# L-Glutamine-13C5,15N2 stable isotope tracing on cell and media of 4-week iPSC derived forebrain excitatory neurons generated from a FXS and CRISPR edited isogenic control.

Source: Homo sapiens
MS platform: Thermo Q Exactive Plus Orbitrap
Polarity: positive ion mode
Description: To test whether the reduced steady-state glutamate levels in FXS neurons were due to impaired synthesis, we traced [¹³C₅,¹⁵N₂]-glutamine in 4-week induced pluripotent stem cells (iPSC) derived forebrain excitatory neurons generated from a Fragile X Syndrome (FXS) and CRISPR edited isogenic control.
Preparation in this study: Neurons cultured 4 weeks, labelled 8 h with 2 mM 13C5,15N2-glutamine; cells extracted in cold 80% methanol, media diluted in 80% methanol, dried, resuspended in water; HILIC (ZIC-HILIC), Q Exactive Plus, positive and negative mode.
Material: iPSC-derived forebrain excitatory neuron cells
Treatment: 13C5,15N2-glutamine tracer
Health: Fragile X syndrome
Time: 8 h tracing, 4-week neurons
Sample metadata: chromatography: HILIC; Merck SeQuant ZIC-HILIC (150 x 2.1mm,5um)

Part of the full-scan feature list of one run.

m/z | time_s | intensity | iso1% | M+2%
202.922 | 721 | 1.2e5 | - | -
197.008 | 721 | 8.5e4 | - | -
136.950 | 721 | 8.1e4 | - | -
266.079 | 721 | 4.6e4 | - | -
177.113 | 721 | 4.5e4 | - | -
83.050 | 721 | 4.1e4 | - | -
122.007 | 722 | 2.7e5 | 16 | -
124.041 | 722 | 2.5e5 | - | -
163.033 | 722 | 8.7e4 | - | -
163.108 | 722 | 5.9e4 | - | -
187.144 | 722 | 5.6e4 | - | -
314.269 | 722 | 5.6e4 | - | -
192.102 | 722 | 3.9e4 | - | -
186.944 | 723 | 2.9e5 | - | -
237.164 | 723 | 4.7e4 | - | -
134.060 | 723 | 4.3e4 | - | -
200.164 | 723 | 4.2e4 | - | -
184.108 | 723 | 4.2e4 | - | -
133.101 | 723 | 3.8e4 | - | -
127.087 | 725 | 8.4e5 | - | -
165.068 | 725 | 1.6e5 | - | -
250.892 | 725 | 4.4e4 | - | -
110.097 | 725 | 4.0e4 | - | -
74.061 | 726 | 9.4e5 | - | -
108.081 | 726 | 9.0e4 | - | -
157.170 | 726 | 8.5e4 | - | -
212.165 | 726 | 6.1e4 | - | -
429.279 | 726 | 4.7e4 | - | -
212.033 | 726 | 4.0e4 | - | -
215.158 | 726 | 3.3e4 | - | -
82.014 | 728 | 8.3e4 | - | -
280.162 | 728 | 6.0e4 | - | -
182.024 | 728 | 5.1e4 | - | -
129.055 | 728 | 4.5e4 | - | -
284.961 | 729 | 7.1e4 | - | -
228.171 | 729 | 5.6e4 | - | -
309.227 | 729 | 5.3e4 | - | -
123.081 | 729 | 4.8e4 | - | -
208.170 | 729 | 4.5e4 | - | -
335.104 | 731 | 9.0e4 | - | -
205.086 | 731 | 6.4e4 | - | -
197.017 | 731 | 5.1e4 | - | -
127.087 | 732 | 7.0e5 | - | -
300.645 | 732 | 7.0e4 | - | -
295.124 | 734 | 3.7e5 | - | -
153.066 | 734 | 7.7e4 | - | -
708.510 | 734 | 7.0e4 | - | -
277.175 | 734 | 6.7e4 | - | -
232.170 | 734 | 5.4e4 | - | -
185.128 | 734 | 4.6e4 | - | -
182.118 | 734 | 4.6e4 | - | -
135.117 | 734 | 3.5e4 | - | -
251.118 | 735 | 7.6e4 | - | -
75.058 | 735 | 7.2e4 | - | -
221.074 | 735 | 5.9e4 | - | -
354.137 | 735 | 5.6e4 | - | -
163.087 | 735 | 4.9e4 | - | -
295.150 | 736 | 1.9e5 | - | -
273.130 | 736 | 1.5e5 | - | -
313.122 | 736 | 1.1e5 | - | -
235.090 | 736 | 7.7e4 | - | -
379.106 | 736 | 7.0e4 | - | -
329.099 | 736 | 5.4e4 | - | -
355.133 | 738 | 1.9e5 | - | -
251.138 | 738 | 1.4e5 | - | -
200.128 | 738 | 6.7e4 | - | -
251.174 | 739 | 4.8e5 | - | -
289.116 | 739 | 2.0e5 | - | -
167.118 | 739 | 1.1e5 | - | -
95.086 | 739 | 8.9e4 | - | -
315.039 | 739 | 8.4e4 | - | -
126.103 | 739 | 7.8e4 | - | -
140.071 | 739 | 7.5e4 | - | -
191.093 | 739 | 6.7e4 | - | -
326.280 | 739 | 6.0e4 | - | -
166.123 | 739 | 5.7e4 | - | -
98.072 | 741 | 5.2e5 | - | -
251.171 | 741 | 4.2e5 | - | -
251.201 | 741 | 1.3e5 | - | -
164.082 | 741 | 1.1e5 | - | -
174.113 | 741 | 9.2e4 | - | -
297.041 | 741 | 9.0e4 | - | -
251.032 | 741 | 7.9e4 | - | -
117.139 | 741 | 5.4e4 | - | -
211.072 | 741 | 5.1e4 | - | -
252.157 | 742 | 5.6e5 | - | -
472.269 | 742 | 4.8e5 | 26 | -
70.066 | 742 | 4.3e5 | - | -
277.156 | 742 | 1.1e5 | - | -
150.103 | 742 | 9.6e4 | - | -
127.087 | 744 | 7.7e5 | - | -
216.123 | 744 | 4.5e5 | 12 | -
150.091 | 744 | 1.3e5 | - | -
226.086 | 744 | 1.3e5 | - | -
399.157 | 744 | 1.2e5 | - | -
249.067 | 744 | 1.1e5 | - | -
278.248 | 744 | 1.0e5 | - | -
240.181 | 744 | 9.2e4 | - | -
97.085 | 744 | 8.6e4 | - | -
444.237 | 744 | 8.2e4 | - | -
453.343 | 744 | 7.9e4 | - | -
91.095 | 744 | 7.8e4 | - | -
160.097 | 744 | 7.5e4 | - | -
98.080 | 744 | 7.4e4 | - | -
290.269 | 744 | 6.4e4 | - | -
178.108 | 744 | 5.6e4 | - | -
71.061 | 744 | 5.0e4 | - | -
247.043 | 744 | 4.5e4 | - | -
197.129 | 745 | 1.6e5 | - | -
377.162 | 745 | 1.0e5 | - | -
329.137 | 745 | 9.8e4 | - | -
112.112 | 745 | 9.3e4 | - | -
302.196 | 745 | 9.0e4 | - | -
113.060 | 745 | 9.0e4 | - | -
99.067 | 745 | 7.4e4 | - | -
198.128 | 745 | 5.9e4 | - | -
228.123 | 745 | 5.5e4 | - | -
251.149 | 746 | 5.7e5 | - | -
188.128 | 746 | 8.1e4 | - | -
215.158 | 746 | 8.0e4 | - | -
206.067 | 746 | 7.3e4 | - | -
126.128 | 746 | 7.1e4 | - | -
120.102 | 746 | 6.7e4 | - | -
114.094 | 746 | 5.4e4 | - | -
129.139 | 746 | 5.3e4 | - | -
234.147 | 746 | 5.3e4 | - | -
85.040 | 746 | 4.6e4 | - | -
251.135 | 748 | 3.2e5 | - | -
192.080 | 748 | 2.1e5 | - | -
316.190 | 748 | 2.0e5 | - | -
506.259 | 748 | 9.9e4 | - | -
402.164 | 748 | 9.1e4 | - | -
96.056 | 748 | 6.7e4 | - | -
286.310 | 748 | 6.4e4 | - | -
105.070 | 748 | 5.9e4 | - | -
135.117 | 748 | 5.7e4 | - | -
477.271 | 749 | 1.5e5 | - | -
317.185 | 749 | 1.3e5 | - | -
143.118 | 749 | 9.8e4 | - | -
184.108 | 749 | 8.7e4 | - | -
172.112 | 749 | 7.3e4 | - | -
191.180 | 749 | 7.0e4 | - | -
112.040 | 749 | 6.2e4 | - | -
70.066 | 751 | 4.2e5 | - | -
173.129 | 751 | 4.1e5 | - | -
244.098 | 751 | 2.3e5 | - | -
461.293 | 751 | 2.2e5 | - | -
168.069 | 751 | 1.2e5 | - | -
198.124 | 751 | 1.1e5 | - | -
153.077 | 751 | 8.6e4 | - | -
106.066 | 751 | 8.5e4 | - | -
96.081 | 752 | 9.9e5 | - | -
234.077 | 752 | 9.3e5 | 12 | -
337.170 | 752 | 8.9e5 | 17 | -
148.110 | 752 | 7.9e5 | - | -
130.092 | 752 | 3.7e5 | - | -
101.108 | 752 | 3.2e5 | - | -
435.195 | 752 | 3.0e5 | 30 | -
527.252 | 752 | 3.0e5 | - | -
207.051 | 752 | 2.8e5 | - | -
365.105 | 752 | 2.4e5 | - | -
89.098 | 752 | 1.6e5 | - | -
130.093 | 752 | 1.5e5 | - | -
673.344 | 752 | 1.5e5 | 42 | -
375.138 | 752 | 1.4e5 | - | -
85.078 | 752 | 1.1e5 | - | -
179.118 | 752 | 9.7e4 | - | -
195.113 | 752 | 9.1e4 | - | -
582.272 | 752 | 8.4e4 | - | -
381.079 | 752 | 7.8e4 | - | -
144.077 | 752 | 6.6e4 | - | -
133.101 | 752 | 6.3e4 | - | -
603.234 | 752 | 5.6e4 | - | -
183.102 | 752 | 5.6e4 | - | -
359.164 | 754 | 8.0e5 | 13 | -
153.133 | 754 | 5.9e5 | - | -
130.081 | 754 | 4.6e5 | - | -
505.257 | 754 | 3.5e5 | - | -
130.091 | 754 | 3.1e5 | - | -
82.066 | 754 | 2.8e5 | - | -
132.091 | 754 | 2.6e5 | - | -
293.218 | 754 | 2.6e5 | - | -
136.106 | 754 | 2.5e5 | - | -
353.147 | 754 | 1.5e5 | - | -
435.146 | 754 | 1.4e5 | - | -
499.253 | 754 | 1.4e5 | - | -
130.077 | 754 | 1.1e5 | - | -
213.094 | 754 | 9.6e4 | - | -
130.134 | 754 | 9.5e4 | - | -
651.361 | 754 | 9.4e4 | - | -
311.036 | 754 | 9.2e4 | - | -
137.104 | 754 | 9.1e4 | - | -
300.645 | 754 | 8.8e4 | - | -
179.093 | 754 | 8.8e4 | - | -
130.082 | 755 | 3.9e5 | - | -
147.124 | 755 | 2.0e5 | - | -
315.200 | 755 | 1.7e5 | - | -
81.070 | 755 | 7.6e4 | - | -
156.080 | 755 | 6.3e4 | - | -
315.188 | 757 | 8.8e5 | - | -
147.119 | 757 | 4.9e5 | - | -
112.076 | 757 | 4.4e5 | - | -
185.069 | 757 | 3.0e5 | - | -
210.109 | 757 | 2.9e5 | - | -
483.276 | 757 | 2.5e5 | - | -
155.127 | 757 | 1.8e5 | - | -
147.132 | 757 | 1.5e5 | - | -
521.234 | 757 | 1.3e5 | - | -
147.095 | 757 | 1.1e5 | - | -
147.056 | 757 | 1.1e5 | - | -
174.124 | 757 | 9.8e4 | - | -
85.065 | 757 | 9.6e4 | - | -
339.167 | 757 | 9.4e4 | - | -
130.101 | 757 | 8.3e4 | - | -
178.097 | 757 | 7.3e4 | - | -
115.076 | 757 | 6.4e4 | - | -
230.175 | 757 | 6.3e4 | - | -
130.039 | 757 | 6.3e4 | - | -
130.106 | 758 | 2.9e5 | - | -
331.165 | 758 | 1.9e5 | - | -
94.066 | 758 | 1.6e5 | - | -
260.072 | 758 | 1.5e5 | - | -
157.080 | 758 | 1.4e5 | - | -
147.055 | 758 | 1.3e5 | - | -
600.283 | 758 | 8.2e4 | - | -
142.098 | 758 | 8.1e4 | - | -
133.079 | 758 | 7.2e4 | - | -
163.108 | 758 | 6.0e4 | - | -
360.196 | 759 | 1.5e5 | - | -
267.113 | 759 | 1.4e5 | - | -
147.126 | 759 | 1.4e5 | - | -
193.108 | 759 | 8.3e4 | - | -
106.053 | 759 | 6.9e4 | - | -
228.171 | 759 | 5.8e4 | - | -
127.087 | 761 | 7.2e5 | - | -
99.092 | 761 | 4.0e5 | - | -
168.113 | 761 | 9.3e4 | - | -
178.059 | 761 | 8.7e4 | - | -
207.107 | 761 | 7.1e4 | - | -
117.091 | 761 | 5.9e4 | - | -
209.129 | 761 | 4.8e4 | - | -
74.061 | 762 | 1.0e6 | - | -
250.051 | 762 | 7.0e5 | - | -
137.107 | 762 | 1.2e5 | - | -
271.143 | 762 | 1.0e5 | - | -
624.300 | 762 | 9.5e4 | - | -
79.042 | 762 | 7.0e4 | - | -
451.169 | 762 | 6.3e4 | - | -
233.124 | 764 | 3.9e5 | - | -
377.162 | 764 | 1.1e5 | - | -
185.184 | 764 | 6.4e4 | - | -
209.075 | 765 | 3.8e5 | - | -
309.227 | 765 | 6.0e4 | - | -
225.123 | 765 | 5.6e4 | - | -
211.108 | 765 | 5.3e4 | - | -
231.069 | 767 | 2.9e5 | - | -
212.106 | 767 | 9.2e4 | - | -
297.041 | 767 | 9.0e4 | - | -
290.269 | 767 | 6.8e4 | - | -
215.158 | 767 | 5.0e4 | - | -
249.067 | 768 | 2.0e5 | - | -
127.123 | 768 | 9.3e4 | - | -
174.113 | 768 | 8.6e4 | - | -
284.961 | 768 | 5.2e4 | - | -
136.064 | 769 | 9.6e4 | - | -
266.079 | 769 | 9.4e4 | - | -
186.124 | 769 | 9.0e4 | - | -
111.044 | 769 | 7.2e4 | - | -
363.046 | 769 | 6.2e4 | - | -
208.170 | 769 | 5.3e4 | - | -
186.944 | 771 | 1.1e5 | - | -
175.098 | 771 | 1.0e5 | - | -
167.107 | 771 | 6.3e4 | - | -
165.071 | 771 | 6.1e4 | - | -
313.176 | 771 | 4.4e4 | - | -
125.071 | 772 | 5.4e5 | - | -
137.984 | 772 | 6.2e4 | - | -
96.081 | 774 | 1.0e6 | - | -
194.085 | 774 | 4.0e5 | - | -
365.188 | 774 | 1.3e5 | - | -
343.193 | 774 | 1.1e5 | - | -
387.170 | 774 | 9.8e4 | - | -
279.093 | 774 | 8.7e4 | - | -
286.310 | 774 | 7.4e4 | - | -
120.102 | 774 | 6.2e4 | - | -
203.184 | 774 | 6.1e4 | - | -
340.268 | 774 | 6.1e4 | - | -
182.118 | 774 | 5.9e4 | - | -
198.128 | 774 | 5.6e4 | - | -
396.227 | 775 | 3.3e5 | - | -
161.092 | 775 | 8.2e4 | - | -
129.055 | 775 | 7.2e4 | - | -
82.014 | 775 | 7.0e4 | - | -
144.077 | 775 | 6.6e4 | - | -
238.180 | 775 | 6.1e4 | - | -
240.171 | 775 | 5.7e4 | - | -
206.190 | 775 | 5.7e4 | - | -
185.165 | 775 | 5.6e4 | - | -
175.094 | 777 | 2.5e5 | - | -
365.176 | 777 | 9.9e4 | - | -
280.162 | 777 | 7.3e4 | - | -
326.280 | 777 | 6.6e4 | - | -
175.091 | 777 | 6.5e4 | - | -
164.093 | 777 | 6.4e4 | - | -
94.046 | 777 | 6.3e4 | - | -
126.103 | 777 | 5.9e4 | - | -
214.144 | 777 | 5.9e4 | - | -
117.139 | 777 | 5.9e4 | - | -
182.081 | 777 | 5.6e4 | - | -
175.086 | 777 | 5.6e4 | - | -
408.188 | 778 | 9.4e4 | - | -
81.070 | 778 | 8.0e4 | - | -
191.180 | 778 | 7.5e4 | - | -
163.108 | 778 | 5.7e4 | - | -
181.108 | 778 | 5.6e4 | - | -
171.138 | 778 | 4.4e4 | - | -
368.196 | 780 | 1.4e5 | - | -
180.074 | 780 | 1.3e5 | - | -
589.288 | 780 | 1.1e5 | - | -
409.169 | 780 | 8.1e4 | - | -
113.060 | 780 | 7.9e4 | - | -
87.045 | 780 | 7.6e4 | - | -
222.122 | 780 | 6.6e4 | - | -
393.181 | 781 | 2.2e5 | - | -
175.140 | 781 | 2.1e5 | - | -
220.086 | 781 | 8.9e4 | - | -
175.129 | 782 | 4.0e5 | - | -
235.057 | 782 | 2.5e5 | - | -
175.044 | 782 | 2.1e5 | - | -
567.307 | 782 | 1.3e5 | - | -
409.157 | 782 | 1.1e5 | - | -
180.136 | 782 | 1.0e5 | - | -
127.123 | 782 | 7.3e4 | - | -
235.098 | 782 | 6.2e4 | - | -
142.098 | 782 | 5.8e4 | - | -
741.415 | 782 | 5.5e4 | - | -
213.075 | 784 | 3.9e5 | - | -
179.090 | 784 | 3.4e5 | - | -
523.342 | 784 | 1.4e5 | - | -
388.202 | 784 | 1.3e5 | - | -
159.100 | 784 | 8.7e4 | - | -
393.194 | 785 | 5.7e5 | 16 | -
238.115 | 785 | 5.3e5 | 16 | 16
371.200 | 785 | 3.5e5 | - | -
545.325 | 785 | 1.5e5 | - | -
567.291 | 785 | 1.1e5 | - | -
116.082 | 785 | 1.0e5 | - | -
253.096 | 785 | 8.8e4 | - | -
157.145 | 785 | 6.2e4 | - | -
157.108 | 787 | 4.1e5 | - | -
415.176 | 787 | 2.1e5 | - | -
302.196 | 787 | 1.2e5 | - | -
719.432 | 787 | 9.7e4 | - | -
206.067 | 787 | 7.8e4 | - | -
387.187 | 787 | 7.2e4 | - | -
200.128 | 787 | 6.8e4 | - | -
151.035 | 787 | 6.6e4 | - | -
155.107 | 787 | 6.5e4 | - | -
213.094 | 787 | 6.3e4 | - | -
73.064 | 787 | 6.3e4 | - | -
174.088 | 787 | 6.0e4 | - | -
198.104 | 788 | 2.5e5 | - | -
175.100 | 788 | 2.2e5 | - | -
175.045 | 788 | 1.7e5 | - | -
201.135 | 788 | 1.4e5 | - | -
89.060 | 788 | 8.3e4 | - | -
415.163 | 788 | 7.3e4 | - | -
153.113 | 788 | 7.0e4 | - | -
164.071 | 788 | 6.7e4 | - | -
185.184 | 788 | 6.1e4 | - | -
183.149 | 788 | 5.7e4 | - | -
86.097 | 790 | 9.0e5 | - | -
70.066 | 790 | 7.0e5 | 7 | -
175.142 | 790 | 2.4e5 | - | -
114.103 | 790 | 2.0e5 | - | -
131.129 | 790 | 1.9e5 | - | -
177.126 | 790 | 1.3e5 | - | -
146.092 | 790 | 1.2e5 | - | -
183.113 | 790 | 8.6e4 | - | -
179.118 | 790 | 7.0e4 | - | -
207.107 | 790 | 6.9e4 | - | -
145.170 | 790 | 6.6e4 | - | -
177.113 | 790 | 6.1e4 | - | -
164.107 | 790 | 5.7e4 | - | -
311.269 | 790 | 5.6e4 | - | -
127.087 | 791 | 6.4e5 | - | -
237.081 | 791 | 3.5e5 | - | -
254.092 | 791 | 1.7e5 | - | -
186.149 | 791 | 8.1e4 | - | -
317.060 | 791 | 6.9e4 | - | -
383.218 | 791 | 6.2e4 | - | -
175.106 | 792 | 2.6e5 | - | -
276.074 | 792 | 1.0e5 | - | -
111.044 | 792 | 9.0e4 | - | -
184.133 | 792 | 7.4e4 | - | -
391.052 | 792 | 5.8e4 | - | -
108.056 | 792 | 5.8e4 | - | -
70.066 | 794 | 6.4e5 | 8 | -
128.954 | 794 | 6.1e5 | - | -
259.075 | 794 | 1.6e5 | - | -
